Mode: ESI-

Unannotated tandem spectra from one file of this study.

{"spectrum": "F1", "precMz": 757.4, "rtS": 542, "ions": [[757.4,999]]}

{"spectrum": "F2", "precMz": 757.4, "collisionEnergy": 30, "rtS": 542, "ions": [[61.8,131],[64.2,129],[64.3,132],[69.4,172],[95.5,138],[123.9,133],[163.2,140],[289.5,145],[303.5,425],[303.5,214],[303.5,732],[303.5,999],[303.5,651],[303.5,489],[527.1,144],[616.6,141],[671.8,135],[684.5,136]]}

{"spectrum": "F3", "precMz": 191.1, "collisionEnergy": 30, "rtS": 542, "ions": [[54.8,194],[61.2,149],[67.1,160],[69.0,156],[71.7,169],[76.4,191],[77.0,179],[93.0,186],[102.9,370],[105.0,189],[143.0,171],[144.9,450],[155.1,210],[163.3,155],[171.0,275],[173.1,286],[191.0,169],[191.1,999]]}

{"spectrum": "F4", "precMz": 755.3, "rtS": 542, "ions": [[159.0,60],[355.2,58],[411.2,94],[427.2,72],[483.2,81],[511.3,111],[540.5,497],[541.5,196],[542.5,162],[543.5,60],[550.5,999],[551.5,385],[552.5,80],[567.3,87],[567.5,62],[683.3,82],[711.4,112],[712.4,64]]}

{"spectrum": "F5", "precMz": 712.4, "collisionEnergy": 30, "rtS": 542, "ions": [[50.0,123],[62.0,120],[64.4,130],[76.4,128],[83.7,135],[85.2,149],[223.6,140],[231.8,127],[303.5,912],[303.5,748],[389.4,126],[483.7,140],[491.8,131],[518.6,125],[622.4,254],[622.4,280],[707.9,138],[712.4,999]]}

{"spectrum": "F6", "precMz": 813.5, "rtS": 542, "ions": [[813.5,999]]}

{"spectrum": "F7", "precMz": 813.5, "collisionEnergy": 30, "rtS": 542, "ions": [[63.1,238],[66.4,231],[66.9,233],[72.3,239],[228.0,250],[232.8,252],[250.6,247],[303.5,535],[303.5,910],[303.5,300],[303.5,466],[303.5,999],[310.4,243],[359.1,256],[567.1,233],[650.2,234],[750.4,237],[795.5,470]]}

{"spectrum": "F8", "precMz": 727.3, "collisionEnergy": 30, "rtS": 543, "ions": [[67.3,166],[69.0,159],[72.4,164],[91.6,160],[109.6,172],[113.0,208],[122.6,159],[149.8,159],[164.5,156],[209.2,229],[303.5,999],[303.5,870],[359.3,174],[517.5,167],[650.3,175],[655.3,162],[669.2,175],[727.3,229]]}

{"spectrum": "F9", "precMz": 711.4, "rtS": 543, "ions": [[711.4,999]]}

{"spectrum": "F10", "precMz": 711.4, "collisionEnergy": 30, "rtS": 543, "ions": [[62.0,106],[89.0,142],[209.2,122],[209.2,144],[303.5,120],[303.5,114],[303.5,251],[303.5,356],[303.5,449],[303.5,125],[303.5,458],[303.5,405],[303.5,239],[303.5,125],[507.2,208],[621.3,340],[693.4,116],[711.4,999]]}

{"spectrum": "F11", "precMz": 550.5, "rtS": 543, "ions": [[550.5,999]]}

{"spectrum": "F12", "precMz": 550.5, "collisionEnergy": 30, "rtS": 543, "ions": [[51.3,205],[68.8,267],[71.6,256],[90.3,205],[96.5,197],[143.3,244],[206.2,203],[209.2,212],[209.2,379],[209.2,298],[209.2,238],[209.2,243],[303.5,349],[303.5,546],[303.5,999],[303.5,391],[447.9,207],[508.0,214]]}

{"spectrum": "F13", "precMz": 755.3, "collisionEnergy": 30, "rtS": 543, "ions": [[54.8,133],[55.2,148],[60.1,133],[63.6,132],[68.8,148],[70.7,138],[131.0,132],[161.7,133],[176.4,133],[191.6,146],[225.2,134],[287.5,136],[303.5,801],[303.5,999],[303.5,148],[391.1,135],[641.2,166],[755.3,202]]}

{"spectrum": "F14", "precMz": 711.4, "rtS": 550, "ions": [[134.9,495],[159.0,782],[327.1,384],[355.2,519],[411.2,662],[427.2,572],[427.2,409],[455.2,395],[483.2,588],[483.3,380],[499.2,413],[511.3,737],[555.3,462],[567.3,565],[583.3,421],[639.4,395],[683.3,564],[711.4,999]]}

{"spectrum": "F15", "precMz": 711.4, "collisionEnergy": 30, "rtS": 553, "ions": [[60.1,167],[72.3,191],[78.1,168],[157.1,175],[249.1,172],[303.5,893],[303.5,252],[303.5,295],[432.2,171],[447.6,180],[498.5,178],[507.2,187],[521.1,175],[586.7,218],[621.4,418],[647.9,191],[652.3,170],[711.4,999]]}

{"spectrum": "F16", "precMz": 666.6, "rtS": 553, "ions": [[159.0,781],[183.0,452],[281.1,486],[327.1,549],[355.2,699],[399.2,483],[411.2,999],[427.2,834],[427.2,519],[455.2,484],[473.3,430],[483.2,787],[483.3,480],[499.2,461],[511.3,959],[555.3,551],[567.3,656],[666.6,490]]}

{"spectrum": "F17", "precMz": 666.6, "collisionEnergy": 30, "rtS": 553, "ions": [[61.6,507],[67.7,581],[68.6,518],[85.8,548],[114.4,498],[153.4,570],[163.3,510],[194.9,540],[278.5,565],[289.1,555],[303.5,999],[320.4,587],[377.0,586],[403.1,587],[442.6,522],[620.6,631],[621.3,682],[642.2,517]]}

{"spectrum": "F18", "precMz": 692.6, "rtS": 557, "ions": [[692.6,999]]}

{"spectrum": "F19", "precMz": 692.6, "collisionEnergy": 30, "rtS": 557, "ions": [[62.6,240],[63.3,236],[65.9,228],[67.6,239],[69.0,238],[76.4,240],[107.8,231],[120.3,274],[215.5,245],[277.3,242],[303.5,548],[303.5,303],[303.5,999],[303.5,379],[392.3,227],[473.1,244],[473.3,232],[646.6,232]]}

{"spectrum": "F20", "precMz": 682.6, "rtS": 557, "ions": [[159.0,587],[281.1,445],[327.1,490],[355.2,632],[411.2,930],[427.2,713],[455.2,427],[473.3,412],[483.2,738],[483.3,429],[499.2,448],[511.3,999],[512.3,374],[555.3,528],[567.3,753],[583.3,438],[639.4,410],[682.6,452]]}

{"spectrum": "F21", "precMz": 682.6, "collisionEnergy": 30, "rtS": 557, "ions": [[62.4,600],[63.4,605],[63.5,578],[64.3,599],[69.0,699],[95.5,580],[99.2,625],[101.9,581],[121.8,677],[146.6,575],[178.8,595],[193.8,583],[272.5,579],[287.7,661],[303.5,999],[327.7,607],[336.5,659],[589.9,604]]}

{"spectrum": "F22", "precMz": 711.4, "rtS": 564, "ions": [[711.4,999]]}

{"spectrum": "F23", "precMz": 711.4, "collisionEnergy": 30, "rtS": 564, "ions": [[61.8,111],[66.8,125],[89.0,157],[117.1,111],[140.8,127],[173.5,113],[250.6,137],[303.5,532],[303.5,411],[303.5,224],[421.3,113],[507.2,182],[507.2,164],[527.0,122],[621.4,432],[668.6,115],[711.4,822],[711.4,999]]}

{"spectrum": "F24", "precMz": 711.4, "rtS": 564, "ions": [[134.9,391],[159.0,535],[355.2,417],[411.2,599],[427.2,536],[427.2,343],[455.2,317],[473.3,348],[483.2,517],[483.3,354],[499.2,338],[511.3,635],[555.3,421],[567.3,514],[583.3,351],[639.4,346],[711.4,999],[711.4,333]]}

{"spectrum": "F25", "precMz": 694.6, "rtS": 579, "ions": [[694.6,999]]}

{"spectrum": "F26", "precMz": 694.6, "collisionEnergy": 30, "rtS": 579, "ions": [[60.2,407],[69.0,414],[133.1,412],[216.9,415],[226.2,387],[234.1,387],[236.8,409],[262.1,413],[303.5,476],[303.5,550],[303.5,488],[303.5,999],[303.5,641],[308.6,408],[361.2,405],[373.6,404],[648.6,399],[676.0,392]]}

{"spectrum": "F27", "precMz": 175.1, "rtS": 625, "ions": [[145.0,681],[175.1,999]]}

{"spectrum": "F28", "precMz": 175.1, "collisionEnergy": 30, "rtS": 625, "ions": [[67.0,55],[67.5,52],[67.5,45],[69.7,40],[79.7,44],[91.5,42],[92.6,38],[109.0,54],[117.0,101],[122.6,49],[130.3,41],[135.0,999],[155.0,104],[175.1,810]]}

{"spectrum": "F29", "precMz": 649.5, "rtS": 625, "ions": [[649.5,999]]}

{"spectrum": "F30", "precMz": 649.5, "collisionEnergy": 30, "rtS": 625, "ions": [[117.0,30],[135.0,167],[175.1,999],[303.5,71]]}

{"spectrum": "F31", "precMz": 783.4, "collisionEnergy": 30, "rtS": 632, "ions": [[56.0,131],[77.7,147],[89.0,238],[303.5,999],[303.5,336],[303.5,173],[377.0,150],[384.0,134],[394.4,128],[418.8,157],[469.0,130],[499.2,127],[526.6,145],[635.5,140],[669.2,138],[711.4,290],[719.8,146],[783.4,212]]}

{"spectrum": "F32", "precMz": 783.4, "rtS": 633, "ions": [[243.2,470],[281.1,377],[293.2,398],[327.1,380],[355.2,599],[411.2,891],[427.2,599],[455.2,407],[473.3,668],[483.2,725],[511.3,999],[512.3,368],[555.3,412],[567.3,838],[568.3,359],[581.5,428],[609.6,396],[711.4,481]]}

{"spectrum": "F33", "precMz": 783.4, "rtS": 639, "ions": [[183.0,397],[242.2,399],[243.2,481],[281.1,373],[293.2,400],[327.1,429],[355.2,551],[411.2,999],[427.2,596],[455.2,360],[473.3,660],[483.2,714],[511.3,979],[512.3,347],[555.3,392],[567.3,818],[568.3,343],[711.4,427]]}

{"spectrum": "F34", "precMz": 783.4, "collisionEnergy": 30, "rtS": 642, "ions": [[57.2,568],[69.0,510],[89.0,720],[118.4,557],[118.5,615],[137.0,527],[203.2,559],[272.8,585],[277.9,548],[303.5,964],[303.5,999],[316.7,635],[378.3,506],[403.8,588],[669.2,568],[669.2,543],[711.4,552],[773.6,626]]}
